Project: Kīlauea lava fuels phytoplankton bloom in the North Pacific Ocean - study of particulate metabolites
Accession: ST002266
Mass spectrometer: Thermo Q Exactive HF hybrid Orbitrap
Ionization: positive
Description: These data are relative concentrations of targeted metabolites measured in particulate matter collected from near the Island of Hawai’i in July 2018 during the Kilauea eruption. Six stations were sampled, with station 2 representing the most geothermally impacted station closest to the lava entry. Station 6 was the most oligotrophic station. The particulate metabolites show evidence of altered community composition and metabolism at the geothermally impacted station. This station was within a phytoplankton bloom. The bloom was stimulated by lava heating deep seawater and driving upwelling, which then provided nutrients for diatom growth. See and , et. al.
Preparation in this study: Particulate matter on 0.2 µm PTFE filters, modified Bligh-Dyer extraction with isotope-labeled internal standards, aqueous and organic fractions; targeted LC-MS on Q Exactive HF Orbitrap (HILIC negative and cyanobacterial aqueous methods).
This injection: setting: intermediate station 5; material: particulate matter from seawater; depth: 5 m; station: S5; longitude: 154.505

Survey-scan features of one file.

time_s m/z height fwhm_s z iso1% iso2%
392 240.1389 5.4e4 58 - - -
393 341.2435 5.8e4 2 - - -
393 202.1800 3.4e4 2 - - -
393 111.5221 5.0e4 4 - - -
394 98.9951 9.4e4 385 - - -
394 141.9835 5.3e4 6 - - -
394 183.9885 5.5e4 15 - - -
394 223.0125 3.9e4 102 - - -
395 120.0238 1.1e5 23 - - -
395 387.1989 7.4e4 3 - - -
395 382.2435 5.8e4 2 - - -
395 214.9859 3.8e4 7 - - -
395 111.0205 5.4e5 3 - - -
395 190.9825 3.5e4 44 - - -
396 111.5221 5.6e4 3 - - -
397 156.9906 2.3e5 4 - - -
397 180.5743 4.4e4 7 - - -
397 124.0413 2.3e5 4 - - -
398 153.9933 1.0e5 378 - - -
398 141.9835 5.9e4 4 - - -
398 265.1230 1.0e5 3 - - -
398 197.0199 4.1e4 4 - - -
398 181.1019 3.8e4 4 - - -
399 124.0420 2.2e5 2 - - -
400 156.9906 2.5e5 3 - - -
400 111.0205 5.5e5 6 - - -
400 124.0412 2.4e5 5 - - -
400 200.1644 4.8e4 7 - - -
400 433.0292 3.4e4 8 - - -
401 280.1576 1.4e5 2 - - -
401 343.2115 1.2e5 3 1 25 -
401 111.5221 6.3e4 5 - - -
401 141.9834 4.6e4 5 - - -
401 197.0200 3.8e4 5 - - -
401 434.2748 3.3e4 4 - - -
402 188.5633 2.3e5 3 - - -
402 340.2595 7.2e4 2 2 38 -
402 222.6042 6.0e4 5 - - -
402 166.9908 5.7e4 62 - - -
402 214.9859 3.8e4 6 - - -
402 102.0917 8.0e4 11 - - -
402 111.5411 3.5e5 153 - - -
402 205.0859 8.2e4 3 - - -
402 167.1066 5.9e4 5 - - -
403 156.9906 2.2e5 3 - - -
403 141.9834 5.9e4 2 - - -
403 180.5744 3.9e4 3 - - -
403 260.1856 3.7e4 3 - - -
404 111.5221 4.8e4 3 - - -
404 168.0098 7.2e4 476 - - -
404 281.1384 4.7e4 3 - - -
404 426.2404 3.3e4 2 - - -
405 141.9834 3.8e4 1 - - -
405 431.2253 4.8e4 3 - - -
405 228.1594 3.7e4 2 - - -
405 188.5634 2.4e5 5 - - -
405 426.2697 8.3e4 3 - - -
406 156.9906 2.4e5 5 - - -
406 180.5744 4.1e4 2 - - -
406 209.2012 4.7e4 15 - - -
407 111.0205 5.2e5 4 - - -
407 146.0385 1.3e5 418 - - -
407 165.9829 7.8e4 625 - - -
407 222.6061 5.9e4 4 - - -
407 102.0424 5.2e4 19 - - -
407 141.9834 5.6e4 3 - - -
407 183.9885 5.5e4 14 - - -
407 214.9860 4.0e4 10 - - -
408 99.9878 3.4e4 232 - - -
408 197.0200 3.7e4 4 - - -
408 124.0413 2.6e5 6 - - -
408 188.5633 2.1e5 2 - - -
408 231.1430 2.1e5 3 - - -
409 148.1058 4.2e4 3 - - -
409 180.5741 4.0e4 5 - - -
409 172.0377 3.6e4 14 - - -
409 232.1463 3.9e4 3 - - -
409 420.2953 3.4e4 2 - - -
411 156.9906 2.1e5 2 - - -
411 141.9834 5.3e4 5 - - -
411 111.0205 5.2e5 3 - - -
411 124.0413 2.7e5 3 - - -
412 111.0208 4.6e5 1 - - -
412 197.0198 4.3e4 2 - - -
412 198.0172 3.5e4 26 - - -
413 188.5633 2.2e5 7 2 12 -
413 99.0140 3.3e4 7 - - -
414 470.2960 8.3e4 3 - - -
414 135.0963 6.2e4 2 - - -
415 95.0496 3.3e5 2 - - -
415 133.0840 1.0e5 3 - - -
415 134.0902 9.3e4 2 - - -
415 301.1788 5.0e4 2 - - -
415 125.0454 3.3e4 11 - - -
415 120.0238 1.0e5 18 - - -
415 180.5744 4.3e4 7 - - -
415 101.7688 3.5e4 20 - - -
415 102.3006 3.3e4 12 - - -
415 197.0198 4.1e4 3 - - -
416 156.9906 2.4e5 5 - - -
416 214.9857 3.9e4 7 - - -
416 141.9834 5.3e4 5 - - -
417 102.0420 5.6e4 10 - - -
417 163.0753 8.5e4 4 - - -
417 124.0426 2.7e5 1 - - -
417 155.9907 1.1e5 398 - - -
418 222.6049 5.9e4 10 - - -
418 111.5222 5.3e4 15 - - -
418 261.1096 4.8e4 3 - - -
418 181.1222 3.9e4 5 - - -
418 194.0594 5.4e4 135 - - -
418 156.9906 2.2e5 4 - - -
419 227.1277 5.3e4 3 - - -
419 184.0030 1.3e5 472 - - -
419 102.0917 7.9e4 15 - - -
419 181.0477 1.1e5 58 - - -
419 99.0141 3.6e4 7 - - -
420 111.0205 5.1e5 3 - - -
420 171.0344 4.8e5 343 - - -
420 396.8015 3.4e4 2 - - -
421 513.3246 1.3e5 3 - - -
421 338.0904 3.9e4 30 - - -
421 111.5210 3.8e4 5 - - -
421 138.9954 1.2e5 433 - - -
421 514.3216 8.5e4 2 - - -
421 141.9835 6.0e4 6 - - -
421 102.0270 5.8e4 2 - - -
422 183.9884 4.9e4 4 - - -
422 95.0496 3.6e5 11 - - -
422 156.9906 2.3e5 2 - - -
422 192.1383 8.8e4 4 - - -
422 180.5737 3.6e4 8 - - -
422 246.1699 3.5e4 3 - - -
422 188.5633 2.5e5 2 - - -
422 200.0327 3.6e4 33 - - -
423 111.0205 5.5e5 5 - - -
423 125.0380 3.3e5 51 1 5 -
423 124.0413 2.9e5 13 - - -
423 176.5537 4.5e4 15 - - -
423 107.0495 3.8e4 36 - - -
423 197.0200 4.1e4 5 - - -
423 156.9906 2.2e5 6 - - -
424 261.1097 8.6e4 3 - - -
424 188.5634 2.4e5 6 - - -
424 239.1277 6.4e4 3 - - -
424 180.5745 4.0e4 7 - - -
425 193.0626 4.8e4 88 - - -
425 197.0199 4.4e4 2 - - -
425 219.1430 3.9e4 3 - - -
425 246.2428 1.3e5 6 1 17 -
425 209.0767 9.4e4 11 - - -
425 167.5484 7.5e4 24 - - -
425 102.0257 4.7e4 31 - - -
426 222.6047 6.2e4 17 - - -
426 141.9834 5.2e4 2 - - -
426 270.9643 3.7e4 129 - - -
427 102.0424 5.8e4 8 - - -
427 180.5743 3.5e4 5 - - -
427 111.0205 5.3e5 6 - - -
427 102.0257 5.2e4 13 - - -
427 102.0917 7.7e4 9 - - -
428 165.0702 1.4e5 146 - - -
428 558.3486 8.5e4 2 - - -
428 169.0087 6.6e4 90 - - -
429 148.1058 6.0e4 4 - - -
429 223.1379 4.5e4 3 - - -
429 197.0200 3.7e4 4 - - -
429 153.0109 5.4e4 276 - - -
429 260.9356 4.5e4 21 - - -
430 183.9885 5.2e4 8 - - -
430 196.0068 3.7e4 66 - - -
430 156.9906 2.2e5 2 - - -
431 141.9835 5.8e4 6 - - -
432 209.0767 8.9e4 14 - - -
432 315.1579 4.1e4 3 - - -
432 197.0197 3.6e4 3 - - -
432 637.3077 1.2e5 3 1 31 -
432 102.0917 8.0e4 4 - - -
432 557.3506 4.3e4 2 - - -
432 279.0304 3.3e4 8 - - -
433 112.0374 3.6e4 10 - - -
433 123.5474 3.3e4 37 - - -
433 156.9906 2.3e5 3 - - -
433 253.1434 6.1e4 3 - - -
433 180.5744 5.3e4 10 - - -
433 602.3749 4.1e4 2 - - -
434 158.1539 1.1e5 63 - - -
434 120.0238 8.1e4 8 - - -
434 153.1274 5.5e4 3 - - -
434 212.1645 7.6e5 2 1 13 -
434 230.1751 5.5e5 3 1 12 -
434 252.1570 6.7e4 2 - - -
434 275.2330 5.9e4 2 - - -
434 166.1590 4.7e4 3 - - -
435 125.0380 3.3e5 89 - - -
435 124.0413 2.8e5 11 - - -
435 217.1435 1.1e5 3 - - -
435 337.1435 5.7e4 2 - - -
435 189.5887 4.2e4 3 - - -
435 169.0754 3.3e4 2 - - -
